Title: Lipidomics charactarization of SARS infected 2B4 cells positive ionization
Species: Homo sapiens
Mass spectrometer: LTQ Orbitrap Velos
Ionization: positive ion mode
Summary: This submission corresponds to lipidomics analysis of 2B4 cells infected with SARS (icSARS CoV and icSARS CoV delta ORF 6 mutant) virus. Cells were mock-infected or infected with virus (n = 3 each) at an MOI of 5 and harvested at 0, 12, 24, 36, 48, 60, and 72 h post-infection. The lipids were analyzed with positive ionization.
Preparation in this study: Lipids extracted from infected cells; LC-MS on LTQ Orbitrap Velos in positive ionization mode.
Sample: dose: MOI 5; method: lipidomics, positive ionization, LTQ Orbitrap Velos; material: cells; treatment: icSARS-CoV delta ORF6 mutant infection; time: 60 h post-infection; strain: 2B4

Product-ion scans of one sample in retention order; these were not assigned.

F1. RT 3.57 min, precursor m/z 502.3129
very strong, above 70% of base peak: [485.2755]
strong, 30-70%: [361.2567 484.3308]
medium, 10-30%: [281.1285 415.2047 459.1378 466.0879 494.0609]
weak, below 10%: [221.0329 365.8251 367.1601 374.2557 425.0199 426.5025 441.2822 467.1771 473.9656 479.8536 480.7723 483.2428 487.4967 493.1995]

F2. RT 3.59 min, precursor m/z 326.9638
very strong, above 70% of base peak: [250.9514]
medium, 10-30%: [309.1987]
weak, below 10%: [133.1263 174.9253 308.1217]

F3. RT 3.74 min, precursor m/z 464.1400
very strong, above 70% of base peak: [447.0838]
strong, 30-70%: [446.1148]
medium, 10-30%: [429.2360]
weak, below 10%: [327.9726 378.8729 404.2516 410.4904 421.2639 434.2039 442.2981 454.6954]

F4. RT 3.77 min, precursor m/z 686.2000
very strong, above 70% of base peak: [431.0486]
strong, 30-70%: [429.0367 430.0714]
medium, 10-30%: [355.0522 357.0138 668.3565]
weak, below 10%: [221.0427 340.9768 342.0669 343.0153 356.1642 447.2013 600.9774 669.2785 677.6732]

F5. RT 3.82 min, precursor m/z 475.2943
very strong, above 70% of base peak: [419.2405]
strong, 30-70%: [457.0883 458.0119]
medium, 10-30%: [338.8536 389.8416 415.2593 466.4078]
weak, below 10%: [279.1796 339.8743 363.2937 377.2007 390.8172 416.2563 416.8935 423.0312 423.9319 431.1478 431.8536 434.0323 447.3707 453.1379 467.1664]

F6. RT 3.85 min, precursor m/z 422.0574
very strong, above 70% of base peak: [404.0093]
medium, 10-30%: [386.0876 413.0727]
weak, below 10%: [399.6724 405.1662 413.7838]

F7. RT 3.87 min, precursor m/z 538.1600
very strong, above 70% of base peak: [283.0464 299.0594 301.0568]
strong, 30-70%: [149.0437 281.0491 300.0595 346.9721 417.0313]
medium, 10-30%: [151.0408 167.0542 221.0830 223.0625 282.0492 343.0130 344.9737 361.0234 416.0348 521.9135]
weak, below 10%: [150.0428 345.9737 415.0312 522.9105]

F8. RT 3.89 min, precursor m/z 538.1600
very strong, above 70% of base peak: [521.1559]
strong, 30-70%: [505.1062]
medium, 10-30%: [282.9962 520.3588]
weak, below 10%: [280.9970 281.9996]

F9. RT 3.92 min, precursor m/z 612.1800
very strong, above 70% of base peak: [285.0076 287.0045 357.0646]
strong, 30-70%: [149.0439 221.0826 239.0927 286.0079 299.0594 301.0583 355.0670 402.9797]
medium, 10-30%: [91.0569 222.0833 223.0789 281.0492 282.0484 283.0470 300.0603 344.9737 346.9752 356.0670 420.9890]

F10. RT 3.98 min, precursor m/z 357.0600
very strong, above 70% of base peak: [287.0044 357.0636]
medium, 10-30%: [91.0570 108.0437 285.0072 286.0088]
weak, below 10%: [270.9738 329.2170]

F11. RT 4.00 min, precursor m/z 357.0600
very strong, above 70% of base peak: [339.0798]
strong, 30-70%: [245.1523 268.9481]
medium, 10-30%: [133.0427 267.0925 321.0528 340.1281]
weak, below 10%: [114.9922 227.1123 267.9637 270.3384 281.2942 283.1982 287.0132 295.1469 297.1624 299.1233 311.1716 322.1971 327.1250 336.7827 341.0231]

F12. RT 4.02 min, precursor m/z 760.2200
very strong, above 70% of base peak: [183.9874]
strong, 30-70%: [281.0172 505.1635]
medium, 10-30%: [282.0417 283.0706 429.0910 430.0972 431.1768 503.0963 504.1863 606.7000 623.8767 742.4520]
weak, below 10%: [343.0342 356.0703 357.0374 488.7852 575.4628 624.9051 741.4073 743.3048 746.8767]

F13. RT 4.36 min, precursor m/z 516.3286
very strong, above 70% of base peak: [499.2404]
strong, 30-70%: [379.8446 431.0291 498.2733]
medium, 10-30%: [472.3100 481.2393 507.1158 507.8026]
weak, below 10%: [380.6679 382.0952 393.2044 403.2952 415.2550 431.7693 455.3581 469.2780 473.3746 486.0796 493.4512 494.2632 504.1954 505.2125]

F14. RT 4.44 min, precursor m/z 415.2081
very strong, above 70% of base peak: [119.0212]
medium, 10-30%: [295.0997 397.1809]
weak, below 10%: [91.0412 126.9909 133.0253 247.1069 277.1422 279.0773 280.0303 327.1018 398.1585 406.2458]

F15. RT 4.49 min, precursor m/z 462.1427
very strong, above 70% of base peak: [445.1263]
medium, 10-30%: [444.2409]
weak, below 10%: [427.2414 453.0486]

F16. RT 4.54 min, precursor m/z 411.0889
very strong, above 70% of base peak: [393.1944]
medium, 10-30%: [274.9467 365.2128 369.1952 394.1569 402.1389]
weak, below 10%: [133.0923 261.0781 279.1410 293.1847 305.1297 311.1570 329.2044 350.2621 351.1611 353.1066 363.2754 367.1794 368.2365 376.2163 385.0816 392.2210]

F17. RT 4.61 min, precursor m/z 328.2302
very strong, above 70% of base peak: [311.1463]
medium, 10-30%: [132.9946 310.1347]
weak, below 10%: [134.0269 177.0455 178.0265 222.1321 250.9463 251.9567 252.9167 281.0603]

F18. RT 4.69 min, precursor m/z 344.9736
very strong, above 70% of base peak: [328.0533]
medium, 10-30%: [329.2281]
weak, below 10%: [108.0813 327.1662 330.0186 338.0811]

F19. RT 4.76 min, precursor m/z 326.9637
very strong, above 70% of base peak: [133.0094 250.9365 309.1359]
strong, 30-70%: [177.0323 221.0778]
medium, 10-30%: [89.0523 239.0831 265.1115 283.1847 310.2034]
weak, below 10%: [128.1388 134.0626 174.9841 222.0718 281.0880 291.1661 308.1772 318.2672]

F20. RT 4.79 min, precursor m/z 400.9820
very strong, above 70% of base peak: [383.2630 392.7281]
strong, 30-70%: [371.1187 384.2534]
medium, 10-30%: [299.1926 300.1175 301.1360 341.2007 365.1660 382.2408 385.9501]
weak, below 10%: [201.0074 263.2409 265.0930 275.1140 339.2675 345.0994 355.1868 357.2587 373.2381 390.2071 391.9252]

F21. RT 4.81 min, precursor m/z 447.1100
very strong, above 70% of base peak: [431.0652]
medium, 10-30%: [417.1900 429.1770 430.1820]
weak, below 10%: [343.1110 438.0129]

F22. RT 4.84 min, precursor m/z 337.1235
very strong, above 70% of base peak: [319.1609]
medium, 10-30%: [291.2028 301.2907 309.1948 318.3891 320.1787]
weak, below 10%: [135.0325 147.0452 207.1232 221.1467 249.2164 251.2604 261.1620 265.1554 267.1146 277.1125 293.2179 295.1173 302.3240 307.2571 327.3611 328.3954]

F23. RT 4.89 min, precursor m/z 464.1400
very strong, above 70% of base peak: [446.1271 447.1646]
strong, 30-70%: [429.1494]
medium, 10-30%: [419.8246 434.2322 452.6706 455.8803]
weak, below 10%: [388.2396 404.1960 405.9221 410.9017 428.2401 435.2115 442.8429 453.3712 455.0069 457.9496]

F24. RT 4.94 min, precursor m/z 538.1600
very strong, above 70% of base peak: [521.1118]
strong, 30-70%: [505.0505]
medium, 10-30%: [282.9879 520.2823]
weak, below 10%: [280.9885 282.0036 521.7446]

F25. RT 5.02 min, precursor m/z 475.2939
very strong, above 70% of base peak: [419.2085]
medium, 10-30%: [457.2380 458.2347]
weak, below 10%: [363.1425 415.3166 445.1632 466.0691 466.9744]

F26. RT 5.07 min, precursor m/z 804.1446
very strong, above 70% of base peak: [605.6403 618.6830 619.5880 786.5881]
strong, 30-70%: [706.6716 785.6956 787.3452]
medium, 10-30%: [493.2987 497.2579 604.4822 655.0411 668.1978 689.4380 703.3394 706.0103 715.4153 729.5699 744.5139 759.4969 760.6130 776.4486 794.9319]

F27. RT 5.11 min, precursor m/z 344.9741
very strong, above 70% of base peak: [327.1362 328.1510]
medium, 10-30%: [326.1053 328.9617]
weak, below 10%: [299.0922 304.0237 313.2241 315.0922 317.6829]

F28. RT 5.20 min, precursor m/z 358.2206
very strong, above 70% of base peak: [300.8748]
strong, 30-70%: [298.8796]
medium, 10-30%: [186.8834 264.8912 280.8699 282.8644 299.8722]
weak, below 10%: [96.9158 111.0262 145.8096 148.8753 204.8938 205.8876 206.8893 244.0847 318.8859]

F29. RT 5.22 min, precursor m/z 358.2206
very strong, above 70% of base peak: [341.0756]
medium, 10-30%: [263.8644 264.9696 340.0776 341.7495]
weak, below 10%: [245.1333 312.0066 314.0135 317.0477 323.1877 338.0416 348.9604 349.8473]

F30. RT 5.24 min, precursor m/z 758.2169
very strong, above 70% of base peak: [740.7261 741.7746]
strong, 30-70%: [280.9973 503.0995 717.8317]
medium, 10-30%: [429.0649 644.1216]
weak, below 10%: [341.0692 643.5198 644.9656 664.7421 717.0525 735.7234]

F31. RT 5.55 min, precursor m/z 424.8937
very strong, above 70% of base peak: [158.9043]
medium, 10-30%: [406.0693 407.0815]
weak, below 10%: [310.9607 330.8124 383.8876 387.8947 408.0876 415.7969]

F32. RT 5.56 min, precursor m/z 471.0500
very strong, above 70% of base peak: [174.9685 240.9996]
strong, 30-70%: [192.9791 211.0044 222.9894 336.9814]
medium, 10-30%: [134.9739 136.9532 144.9583 148.9533 162.9688 164.9842 183.0100 186.9683 204.9788 237.0199 265.0149 267.0304 279.0286 296.0331 355.0444]
weak, below 10%: [357.0613]

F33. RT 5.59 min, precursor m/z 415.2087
very strong, above 70% of base peak: [119.0358]
medium, 10-30%: [295.0966 397.1391]
weak, below 10%: [91.1236 126.9686 132.9703 277.1089 279.1112 326.9498 397.9980 406.3838]

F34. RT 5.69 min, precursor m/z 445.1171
very strong, above 70% of base peak: [429.1029]
medium, 10-30%: [403.8530 427.2109]
weak, below 10%: [158.9127 341.0139 350.9106 428.2849 436.6822]

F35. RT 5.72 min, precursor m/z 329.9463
very strong, above 70% of base peak: [312.0736]
strong, 30-70%: [288.7971]
medium, 10-30%: [311.2583 313.0760 321.2997]
weak, below 10%: [163.0138 216.0896 252.0135 253.0612 254.0607 283.1647 284.0948 285.1550 286.1610 295.2134 299.1964 306.9963 320.3745]

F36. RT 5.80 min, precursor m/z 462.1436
very strong, above 70% of base peak: [291.9365 402.9601 444.0229]
strong, 30-70%: [362.9063 386.8730 404.9396]
medium, 10-30%: [229.9566 268.9203 292.8888 344.8955 367.9163 368.8646 380.9199 385.9214 420.9751 427.0004]
weak, below 10%: [167.8953 218.8194 309.9457 311.9300 312.9177 446.9960]

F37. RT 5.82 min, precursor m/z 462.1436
very strong, above 70% of base peak: [445.0481]
strong, 30-70%: [367.8818 420.8401 444.0280]
medium, 10-30%: [427.1596]
weak, below 10%: [347.9413 369.0100 385.9783 402.0566 402.8875 432.2668 438.8336 445.9538]

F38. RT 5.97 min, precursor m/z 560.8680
very strong, above 70% of base peak: [158.8983 543.2017]
strong, 30-70%: [544.1373]
medium, 10-30%: [424.9489 447.2147 449.1031 466.9656 515.3571 525.2311 531.0355 542.2949 551.6168 552.2472 552.8690]
weak, below 10%: [448.1474 500.2675 501.0451 516.1342 517.3019 518.5153 519.3416 520.0494]

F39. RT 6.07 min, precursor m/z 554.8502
very strong, above 70% of base peak: [460.8683]
strong, 30-70%: [537.1889]
medium, 10-30%: [441.1294 494.7224 513.8767 536.3161 546.8276]
weak, below 10%: [404.1643 478.9182 511.3346 513.0439 519.2900 524.9727 538.1106 545.9366]

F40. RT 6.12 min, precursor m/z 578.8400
very strong, above 70% of base peak: [158.9116 561.0964]
strong, 30-70%: [560.2237 561.9560]
medium, 10-30%: [464.8936 535.2193 544.3118 549.2502 563.1178 565.9690 569.8341]
weak, below 10%: [421.1655 479.3930 484.9402 507.1834 519.2618 525.7170 537.9754 543.3107 547.3001 548.3397 556.5241]

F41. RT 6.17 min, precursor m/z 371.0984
very strong, above 70% of base peak: [354.9980]
medium, 10-30%: [259.0997 353.1045]
weak, below 10%: [129.0502 147.0131 241.1540 354.1780]

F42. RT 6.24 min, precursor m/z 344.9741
very strong, above 70% of base peak: [327.0933]
medium, 10-30%: [250.9031 326.0936 328.1243 329.0036]
weak, below 10%: [248.9450 275.1484 285.2737 289.2439 299.1938 301.0302 303.8177 309.2590 315.1247 336.7922]

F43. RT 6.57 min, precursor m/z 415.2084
very strong, above 70% of base peak: [119.0327]
strong, 30-70%: [295.0932]
medium, 10-30%: [397.1774]
weak, below 10%: [126.9693 133.0978 277.0363 279.1755 398.0249 406.3971]

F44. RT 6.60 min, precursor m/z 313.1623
very strong, above 70% of base peak: [195.0721]
strong, 30-70%: [295.0620]
medium, 10-30%: [255.1442]
weak, below 10%: [237.1546 267.1053 296.1809]

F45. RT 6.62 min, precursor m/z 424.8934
very strong, above 70% of base peak: [158.9049]
strong, 30-70%: [407.1314]
medium, 10-30%: [406.1777]
weak, below 10%: [311.0377 330.9273 379.0998 383.9655 408.1152]

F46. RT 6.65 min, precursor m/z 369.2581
very strong, above 70% of base peak: [255.1093 299.1512]
medium, 10-30%: [165.0262 195.0356 209.0275 351.1529]
weak, below 10%: [241.1281 247.1819 256.0245 275.1124 277.2801 281.0436 323.2180 327.1474 352.1360 369.2546]

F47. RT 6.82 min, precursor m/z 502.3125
very strong, above 70% of base peak: [484.2549 485.2198]
strong, 30-70%: [361.3158 460.8755 493.4501]
medium, 10-30%: [461.9014 467.3077]
weak, below 10%: [315.3125 352.2059 388.1628 389.0084 415.2430 441.7416 456.1372 459.0905 465.8982 471.4961 472.3682 474.3342 479.0761 483.3031 494.3975]

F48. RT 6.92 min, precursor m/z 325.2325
very strong, above 70% of base peak: [255.0851]
strong, 30-70%: [211.0709]
medium, 10-30%: [307.0908]
weak, below 10%: [165.0305 209.0569 233.0850 279.1106 308.1143]

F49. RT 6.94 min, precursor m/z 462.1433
very strong, above 70% of base peak: [445.0988]
strong, 30-70%: [444.2068]
medium, 10-30%: [427.2328 452.8973]
weak, below 10%: [348.0146 361.2277 367.9344 369.0642 385.9697 402.2224 403.0378 416.1790 418.2651 420.8559 426.2596 432.3582 445.9519 454.0076]

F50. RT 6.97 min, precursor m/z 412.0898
very strong, above 70% of base peak: [394.1980 395.1468]
strong, 30-70%: [403.3612]
medium, 10-30%: [298.1279 323.2291 330.0096 337.3280 376.0181 377.1042 393.3519 395.9437]
weak, below 10%: [265.0876 342.2236 366.2073 367.1455 368.1666 369.1566 370.1244 371.0575 381.7423 384.1862 388.8440]

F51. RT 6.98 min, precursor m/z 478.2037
very strong, above 70% of base peak: [378.8840]
strong, 30-70%: [266.8878 284.8982 360.8735]
medium, 10-30%: [396.8935 400.9819 418.9917 460.0540]
weak, below 10%: [151.0149 151.0741 170.9556 188.9656 248.8760 302.9099 402.9601 404.9398 472.8737]

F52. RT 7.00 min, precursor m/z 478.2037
very strong, above 70% of base peak: [436.8033]
strong, 30-70%: [460.0546 461.0911]
medium, 10-30%: [454.8972 461.8545]
weak, below 10%: [337.2619 364.0768 383.8736 432.2475 434.1641 437.8126 443.2532 455.9828 469.3750]

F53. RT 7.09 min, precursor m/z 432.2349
very strong, above 70% of base peak: [320.8989 322.9616 415.1912]
strong, 30-70%: [414.1353]
medium, 10-30%: [210.9849 318.9055 319.9331 321.9337 342.9902 343.9696 397.2109 402.1882 432.2405]
weak, below 10%: [208.9296 265.2122 318.0119 338.8629 341.9819 345.1973 386.9857 423.1175 423.7610]

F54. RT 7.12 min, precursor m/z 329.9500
very strong, above 70% of base peak: [312.1444]
strong, 30-70%: [311.1875 313.1362]
medium, 10-30%: [254.0538 288.9752]
weak, below 10%: [121.1075 163.0930 211.1951 215.0855 225.1459 229.2009 252.0540 253.1239 269.2310 283.2151 284.2034 285.2088 288.0816 301.1738 320.8316 321.6509]

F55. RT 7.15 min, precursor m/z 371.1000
very strong, above 70% of base peak: [355.0381]
strong, 30-70%: [353.1433]
medium, 10-30%: [259.1981]
weak, below 10%: [129.0679 147.0676 241.1641 255.1267 256.1962 300.2031 301.1431 327.0383 336.2259 354.0927 355.7443]

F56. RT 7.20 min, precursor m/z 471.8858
very strong, above 70% of base peak: [441.0971 454.2095 455.0509]
strong, 30-70%: [358.0192 377.7427 411.2204 453.2485]
medium, 10-30%: [357.0523 383.2070 396.0777 412.1128 424.1873 426.1563 428.1889 436.3613 442.2556 450.1394 462.5354]
weak, below 10%: [221.0828 398.3757 443.2040 444.3822]

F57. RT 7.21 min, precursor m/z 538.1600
very strong, above 70% of base peak: [283.0459 299.0594 301.0568 460.9474]
strong, 30-70%: [149.0437 281.0494 300.0597 346.9722 417.0312 521.9145 522.9132]
medium, 10-30%: [151.0400 167.0545 282.0507 344.9724 361.0233 378.8840 416.0381 461.9471 462.9257 478.9582 520.0187]

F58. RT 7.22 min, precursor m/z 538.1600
very strong, above 70% of base peak: [521.1022]
strong, 30-70%: [505.0945]
medium, 10-30%: [496.8289 520.1860]
weak, below 10%: [281.0094 282.9805 477.8503 497.8711 514.8734 519.4659 521.8893]

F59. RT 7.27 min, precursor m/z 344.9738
very strong, above 70% of base peak: [327.1197]
medium, 10-30%: [326.0938 328.1568]
weak, below 10%: [248.9389 285.1099 288.3059 289.0579 299.0701 301.1520 309.1970 313.2300 315.0121 317.1776 329.0290]

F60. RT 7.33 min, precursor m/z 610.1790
very strong, above 70% of base peak: [355.0666]
strong, 30-70%: [285.0072]
medium, 10-30%: [149.0433 221.0825 239.0932 281.0491 299.0593 400.9824]
weak, below 10%: [91.0563 167.0546 344.9737 415.0328 418.9923 425.3182]

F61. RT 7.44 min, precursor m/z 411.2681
very strong, above 70% of base peak: [365.2092 393.1577]
medium, 10-30%: [133.0781 185.1474 265.1203 351.1407 367.2637 369.1955 383.1889 394.1147 402.4646]
weak, below 10%: [233.1863 261.1727 267.2524 293.1635 307.1702 321.1639 341.1985 355.1397 366.2101 370.0906 375.4387]

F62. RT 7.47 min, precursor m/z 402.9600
very strong, above 70% of base peak: [385.1274]
strong, 30-70%: [386.0522]
medium, 10-30%: [283.2341 359.1885 384.1979 386.9396 387.8671]
weak, below 10%: [285.1382 289.0669 297.1913 308.9469 326.0505 333.2135 343.1467 345.1479 347.2211 357.3111 367.1828 368.8004 371.2222 373.1632 394.3110]

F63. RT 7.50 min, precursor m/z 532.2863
very strong, above 70% of base peak: [514.3291 515.3120]
strong, 30-70%: [501.9935 523.4955]
medium, 10-30%: [411.1286 412.0439 445.1809 472.2045 484.1493 487.3881 491.8987 497.2408 504.1733 509.9399 513.2647 516.3193]
weak, below 10%: [448.7344 471.3612 478.9575 490.9203 503.2379 505.2029]
